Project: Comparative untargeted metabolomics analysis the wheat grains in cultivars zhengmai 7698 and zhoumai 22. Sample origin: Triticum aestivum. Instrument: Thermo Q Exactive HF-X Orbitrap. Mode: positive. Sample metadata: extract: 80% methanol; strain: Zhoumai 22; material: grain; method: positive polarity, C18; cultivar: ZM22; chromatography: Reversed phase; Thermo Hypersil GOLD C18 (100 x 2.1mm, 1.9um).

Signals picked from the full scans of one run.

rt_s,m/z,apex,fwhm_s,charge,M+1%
511,443.3152,9.5e6,4,1,34
511,465.2974,8.7e6,5,1,32
512,235.2056,1.5e7,10,1,20
512,760.4883,1.5e7,30,-,-
512,337.2733,1.2e7,5,1,23
512,263.2368,1.2e7,5,1,23
512,769.3584,1.0e7,5,1,45
512,336.1843,9.4e6,11,1,21
512,355.2839,9.0e6,4,1,21
512,763.3410,8.9e6,5,1,36
512,502.2899,8.6e6,5,1,26
512,395.2553,8.4e6,5,1,26
512,480.3077,6.5e6,5,1,31
512,245.2263,6.1e6,4,-,-
512,499.3245,6.0e6,4,1,28
512,439.3182,5.2e6,5,1,30
512,373.2732,5.2e6,4,-,-
512,661.3777,5.0e6,4,1,35
512,553.2771,4.5e6,5,-,-
512,785.3230,4.4e6,5,1,41
512,696.4151,4.3e6,4,1,46
512,599.2736,4.1e6,5,-,-
512,717.3425,3.8e6,5,1,39
512,353.2681,1.6e7,4,1,22
512,295.2242,9.5e6,5,1,16
512,277.1376,7.6e6,5,2,32
512,463.2815,7.5e6,10,1,36
512,217.1951,6.9e6,10,1,21
512,261.2212,5.3e6,5,-,-
512,185.1148,5.2e6,141,-,-
512,133.0025,4.2e6,169,-,-
513,303.1840,1.0e7,4,1,15
514,465.2815,4.0e6,5,-,-
514,308.2192,8.7e6,5,1,23
515,333.2396,2.0e7,7,1,21
515,585.3756,1.2e7,4,1,37
515,331.2240,6.6e6,16,1,21
515,111.0208,4.4e6,172,-,-
516,314.3414,1.1e7,4,1,24
517,317.2084,9.4e6,5,1,22
517,288.9218,1.5e7,124,-,-
517,158.9640,9.5e6,123,-,-
517,399.1784,6.9e6,5,-,-
517,307.2241,6.6e6,5,-,-
517,395.0621,5.0e6,4,1,30
517,294.2412,4.5e6,8,-,-
517,846.5213,4.0e6,41,-,-
518,850.5534,8.4e6,69,1,51
519,349.2345,7.5e6,5,1,16
519,465.3336,2.0e7,23,1,32
519,425.1089,1.1e7,31,1,34
520,468.3079,2.4e7,6,1,25
520,322.2736,1.5e7,4,1,25
520,316.2244,1.2e7,8,1,19
520,352.2453,9.2e6,5,1,21
520,323.2554,8.7e6,13,1,21
520,313.1770,3.9e6,5,-,-
520,270.3152,2.5e7,4,1,18
520,194.1150,4.0e6,4,-,-
520,507.3280,3.9e6,8,-,-
521,481.2319,2.4e7,4,1,22
521,278.6389,2.2e7,5,2,29
521,756.5530,2.2e7,48,1,48
521,608.2928,2.1e7,5,1,29
521,602.2760,8.6e6,5,1,35
521,553.2979,7.2e6,5,1,31
521,104.1072,6.5e6,6,-,-
521,424.4870,4.6e6,4,-,-
521,624.2585,4.6e6,6,-,-
521,676.2799,4.1e6,5,-,-
521,551.3542,3.9e6,6,-,-
522,778.5348,2.9e7,37,1,50
522,780.5504,2.9e7,113,1,46
522,507.2716,1.3e7,4,1,34
522,551.2353,7.1e6,5,-,-
522,419.2762,5.0e6,8,-,-
522,1218.6865,4.4e6,3,1,56
522,463.3019,3.8e6,6,-,-
522,763.3410,2.5e7,5,1,41
522,696.4152,2.3e7,5,1,39
522,245.2262,2.1e7,5,1,19
522,717.3420,1.3e7,5,1,41
522,785.3228,1.2e7,5,1,41
522,529.2534,1.0e7,6,1,29
522,301.2135,9.9e6,4,1,17
522,373.2345,8.1e6,6,1,27
522,351.1828,7.2e6,5,1,25
522,807.3045,6.5e6,5,1,36
522,750.9597,6.4e6,5,2,86
522,499.3247,5.8e6,5,-,-
522,617.8297,5.5e6,4,2,80
522,1379.7514,4.8e6,3,1,58
522,791.3388,4.4e6,4,-,-
522,221.5773,3.8e6,8,-,-
523,937.5842,2.0e7,25,1,59
523,698.3628,1.4e7,4,2,71
523,723.3529,1.4e7,5,1,34
523,661.3774,6.0e6,4,1,46
523,570.3197,4.0e6,5,-,-
523,477.4384,2.0e7,3,1,29
523,312.1842,1.3e7,4,1,19
523,455.4565,6.0e6,3,-,-
523,472.7840,4.5e6,3,2,65
523,229.2296,4.1e6,4,-,-
524,344.2105,1.6e7,4,1,18
524,395.0621,6.0e6,5,1,31
524,395.2899,5.7e6,4,-,-
524,516.3055,4.4e6,9,-,-
525,417.2718,2.4e7,5,1,25
525,293.2084,2.0e7,4,1,20
525,443.2044,8.8e6,6,1,30
525,762.5906,6.9e6,95,-,-
525,439.2538,6.0e6,4,-,-
525,765.3863,4.4e6,9,1,35
525,315.1905,4.1e6,5,-,-
525,481.3285,1.3e7,9,1,30
525,286.3102,1.0e7,4,1,22
526,544.2641,7.1e6,5,1,29
526,455.2162,6.4e6,5,1,27
526,528.3057,4.5e6,6,1,32
527,457.2326,4.7e6,6,-,-
527,590.2433,4.3e6,5,-,-
527,516.2387,3.8e6,4,-,-
527,522.2565,2.5e7,5,1,22
527,325.2346,1.6e7,4,1,18
527,258.6233,5.8e6,4,2,28
527,522.2814,3.8e6,5,-,-
528,411.7692,2.3e7,35,-,-
528,295.2242,6.0e6,4,-,-
528,513.3022,4.8e6,6,-,-
529,411.2863,7.4e6,6,1,28
529,791.4802,5.7e6,41,1,46
529,868.5345,6.1e6,42,-,-
529,461.2872,4.1e6,10,-,-
529,505.2531,3.9e6,4,-,-
530,309.2397,1.8e7,5,1,21
530,353.2681,1.2e7,5,1,22
530,487.2307,9.1e6,6,1,24
530,343.2218,1.3e7,4,1,20
530,352.2453,6.0e6,4,-,-
531,794.6103,2.2e7,38,1,51
531,368.2768,1.9e7,5,1,24
531,278.1454,1.8e7,5,2,27
531,607.3059,1.1e7,5,1,30
531,601.2888,8.7e6,5,1,41
531,385.2920,7.5e6,12,1,31
531,876.5595,6.1e6,28,-,-
531,194.1150,5.2e6,4,-,-
531,481.3648,4.2e6,8,-,-
532,677.3709,2.8e7,5,1,34
532,337.2346,1.2e7,5,1,20
532,499.3252,1.0e7,5,1,29
532,163.0130,8.9e6,168,-,-
532,555.2927,7.4e6,4,-,-
532,534.3633,3.8e6,5,-,-
533,513.3187,1.8e7,5,1,35
533,362.1998,1.8e7,7,1,21
533,412.2709,1.2e7,32,2,30
533,429.3184,1.0e7,11,-,-
533,243.2107,8.9e6,13,-,-
533,531.2564,6.7e6,6,1,24
533,430.9134,6.4e6,58,-,-
533,368.2169,3.9e6,8,-,-
534,226.9514,2.9e7,62,-,-
534,344.2557,7.4e6,5,1,21
534,467.3500,6.1e6,9,1,35
534,504.3056,6.0e6,5,1,26
534,316.2036,5.1e6,9,-,-
534,942.5401,4.8e6,32,-,-
534,482.3230,4.0e6,5,-,-
534,613.4067,2.1e7,8,1,36
534,553.2976,2.0e7,5,1,30
534,463.3179,1.2e7,12,-,-
534,441.3358,7.3e6,8,-,-
534,362.9260,4.7e6,59,-,-
534,413.3021,4.4e6,5,-,-
535,575.2815,7.8e6,5,1,26
535,399.2499,5.2e6,4,-,-
536,348.2869,2.0e7,5,1,23
536,266.2475,5.3e6,9,-,-
536,347.2553,5.0e6,6,-,-
536,483.3443,5.0e6,9,1,44
536,553.2562,1.2e7,4,1,36
536,461.3021,6.8e6,5,1,33
537,387.2050,1.9e7,4,1,18
537,393.2217,6.7e6,4,-,-
537,370.2259,6.1e6,5,-,-
537,507.4881,2.4e7,4,1,38
537,288.2295,1.8e7,8,1,20
537,285.2420,1.6e7,5,1,17
537,344.2167,1.4e7,4,1,16
537,578.4749,6.2e6,3,-,-
537,303.2522,5.8e6,5,-,-
537,156.1382,4.7e6,5,-,-
537,354.2491,4.7e6,4,-,-
537,413.2654,4.7e6,86,-,-
537,292.2032,4.3e6,7,-,-
537,149.1323,4.2e6,10,-,-
537,128.1069,4.0e6,7,-,-
537,301.2137,4.0e6,4,-,-
537,142.1225,3.8e6,10,-,-
538,219.2106,2.9e7,6,1,18
538,494.3235,2.5e7,9,1,32
538,443.2376,8.9e6,4,-,-
538,619.2848,7.2e6,6,1,36
538,320.2558,6.4e6,6,-,-
538,198.1852,6.2e6,5,-,-
538,212.2009,5.8e6,8,-,-
538,135.1167,5.8e6,9,-,-
538,170.1539,5.6e6,5,-,-
538,406.2666,5.6e6,3,-,-
538,317.1785,5.2e6,5,-,-
538,221.5760,5.0e6,5,-,-
538,370.2947,4.9e6,3,-,-
538,406.1870,4.2e6,5,-,-
538,746.2824,4.1e6,6,-,-
538,740.2664,3.9e6,5,-,-
538,273.2213,3.8e6,4,-,-
538,277.2143,2.3e7,4,1,17
538,604.2913,1.6e7,5,1,32
538,437.2205,1.2e7,5,1,32
538,473.1969,8.8e6,5,-,-
538,678.2971,8.5e6,5,1,29
538,184.1696,6.0e6,9,-,-
538,487.2124,5.9e6,5,-,-
538,221.5790,5.5e6,6,-,-
538,349.2708,5.3e6,6,-,-
538,1039.6712,4.5e6,3,-,-
538,649.4036,4.4e6,6,2,74
538,537.3815,4.2e6,6,2,46
538,124.9998,4.0e6,7,-,-
539,258.6232,1.6e7,5,2,31
539,1301.9010,1.1e7,7,1,78
539,104.1072,8.3e6,7,-,-
539,518.2899,7.4e6,4,2,65
539,1041.5883,6.5e6,4,1,63
539,673.4350,6.2e6,5,2,83
539,385.2432,6.1e6,3,-,-
539,1019.6080,5.9e6,4,1,61
539,641.2665,5.7e6,6,-,-
539,672.2787,4.9e6,5,-,-
539,558.2951,4.6e6,6,-,-
539,977.5585,4.3e6,4,1,71
539,497.2655,4.1e6,3,-,-
540,590.2436,1.4e7,10,1,25
540,658.2304,1.2e7,5,1,23
540,254.2408,1.1e7,4,-,-
540,460.2815,1.1e7,5,1,21
540,584.2263,6.5e6,10,-,-
540,999.5400,5.4e6,3,1,55
540,1281.8360,5.4e6,5,1,74
540,955.5779,4.6e6,3,-,-
540,271.6578,4.0e6,5,-,-
540,439.2220,4.8e6,5,-,-
540,1303.8194,4.1e6,8,1,61
541,374.3025,2.2e7,6,1,33
541,537.8118,7.7e6,5,2,70
541,1058.6500,7.6e6,4,1,54
541,522.2816,2.1e7,5,1,25
541,668.9265,8.8e6,5,2,88
541,516.7884,7.0e6,3,2,48
541,649.4484,4.9e6,4,-,-
541,276.2622,4.0e6,5,-,-
542,607.3058,2.9e7,5,1,34
542,245.2262,2.6e7,5,1,19
542,601.2885,2.1e7,5,1,40
542,555.2928,1.8e7,5,1,24
542,514.2897,1.8e7,5,1,26
542,1320.8797,1.7e7,5,1,74
542,492.3078,1.6e7,5,1,31
542,534.3630,1.4e7,4,1,43
542,1055.6472,1.2e7,3,1,69
542,536.3098,1.1e7,3,2,57
542,566.2462,8.1e6,6,1,30
542,679.9158,4.2e6,5,2,60
542,163.1480,3.9e6,12,-,-
543,561.3009,1.0e7,5,1,34
543,623.2703,9.3e6,5,1,26
543,276.2149,8.8e6,9,-,-
543,747.4916,8.1e6,36,-,-
543,499.3251,8.0e6,5,1,40
543,561.3969,7.3e6,5,1,32
543,404.7654,7.3e6,4,2,43
543,605.4226,5.4e6,9,-,-
543,1038.5845,5.1e6,5,1,58
543,376.3182,2.5e7,6,1,20
543,242.2477,1.7e7,4,1,19
543,347.1718,6.5e6,6,-,-
543,319.2241,6.1e6,9,-,-
543,221.5755,4.9e6,4,-,-
544,363.2500,1.1e7,5,1,27
544,264.2295,9.7e6,5,-,-
544,517.3704,6.4e6,7,1,37
544,804.6386,6.3e6,14,-,-
544,793.4965,4.5e6,44,-,-
544,392.3130,4.3e6,11,-,-
544,703.3866,1.9e7,5,1,40
544,467.2971,9.0e6,5,1,27
544,473.3443,8.5e6,5,1,26
544,393.2722,6.6e6,4,-,-
545,523.2596,2.2e7,11,1,19
545,516.2388,1.5e7,10,1,31
545,740.5161,8.4e6,58,-,-
545,671.3600,4.8e6,4,-,-
545,253.2137,4.1e6,4,-,-
546,506.3247,9.0e6,5,1,28
546,407.1445,6.4e6,5,-,-
546,297.2397,5.9e6,5,-,-
546,404.2768,4.2e6,5,-,-
546,371.1623,3.8e6,9,-,-
546,531.2692,2.9e7,6,1,27
546,528.3055,1.2e7,5,1,28
546,547.2335,4.0e6,5,-,-
547,553.2506,2.1e7,6,1,27
547,421.3435,8.7e6,13,1,29
547,335.2553,8.6e6,5,1,24
547,341.2659,5.9e6,6,-,-
547,782.6356,4.6e6,16,-,-
547,603.3341,1.1e7,6,1,29
547,611.3904,5.6e6,5,1,43
548,476.2742,2.3e7,5,1,23
548,313.2733,1.1e7,9,1,22
548,454.2922,1.1e7,5,1,23
548,940.5258,8.7e6,13,1,52
548,820.5235,8.3e6,13,-,-
548,498.2563,6.6e6,4,-,-
548,399.3614,4.7e6,13,-,-
548,782.4998,4.6e6,13,-,-
548,822.5397,4.1e6,15,1,51
548,934.5077,4.1e6,19,1,78
548,566.3210,6.8e6,5,-,-
548,430.9134,5.3e6,9,-,-
548,807.0643,4.9e6,6,-,-
549,498.3786,7.7e6,5,1,32
549,333.2396,6.9e6,5,-,-
550,805.0517,1.4e7,9,1,78
550,295.2241,1.3e7,4,1,20
550,866.5205,1.0e7,11,1,51
550,437.2870,7.2e6,6,1,29
550,451.3539,5.9e6,7,1,32
550,317.2061,5.5e6,3,-,-
550,802.0430,4.7e6,9,1,81
550,821.5273,4.0e6,13,-,-
550,572.2928,3.8e6,5,-,-
550,745.4768,1.7e7,19,1,47
551,408.2411,6.8e6,4,-,-
551,515.3186,1.3e7,5,1,24
551,1065.2215,9.3e6,5,2,69
551,740.2662,6.4e6,9,1,34
552,678.2960,2.2e7,7,1,36
552,673.4354,1.6e7,7,2,72
552,746.2831,1.4e7,9,1,38
552,605.2951,1.4e7,8,-,-
552,509.3076,8.0e6,5,1,32
552,1391.8705,7.7e6,5,1,104
552,967.5981,7.1e6,5,2,67
552,1064.2165,5.7e6,5,-,-
552,564.3030,4.5e6,7,-,-
552,441.2875,4.1e6,2,-,-
552,321.6227,3.8e6,3,-,-
552,550.3036,2.6e7,6,2,69
552,558.2951,2.4e7,5,1,32
552,104.1073,2.4e7,9,-,-
552,271.6580,9.9e6,5,2,41
552,288.6519,9.7e6,6,2,39
552,1062.1547,9.1e6,4,-,-
552,461.2034,7.8e6,7,-,-
552,627.2770,7.6e6,7,-,-
552,1192.7688,6.8e6,3,2,97
552,930.0927,5.9e6,4,2,106
552,588.3138,5.3e6,8,-,-
552,869.9739,5.1e6,4,2,141
552,600.2793,4.7e6,8,-,-
552,681.4181,4.7e6,6,-,-
553,801.9863,2.6e7,4,2,94
553,798.9780,1.6e7,4,2,87
553,1197.6268,8.7e6,4,1,69
553,531.3240,7.8e6,5,2,73
553,277.2154,7.0e6,9,-,-
553,1095.6463,5.7e6,2,2,125
553,903.9677,4.6e6,5,2,116
553,117.9587,4.3e6,3,-,-
553,694.2607,4.0e6,8,-,-
553,115.5165,4.0e6,5,-,-
554,502.3286,2.6e7,7,1,36
554,933.1013,1.6e7,5,2,107
554,835.9810,1.1e7,4,2,97
554,542.8196,9.0e6,4,-,-
554,967.0951,6.1e6,6,1,77
554,1066.2280,5.0e6,7,2,64
554,832.9719,4.2e6,5,2,122
554,704.4213,3.9e6,9,2,95
554,542.0992,3.8e6,3,-,-
554,670.4269,2.0e7,7,2,80
554,1064.7175,6.8e6,6,-,-
555,559.1307,1.9e7,5,1,38
555,374.2661,8.2e6,5,-,-
555,520.3981,6.7e6,7,-,-
555,542.2291,5.2e6,6,-,-
555,411.2860,5.1e6,6,-,-
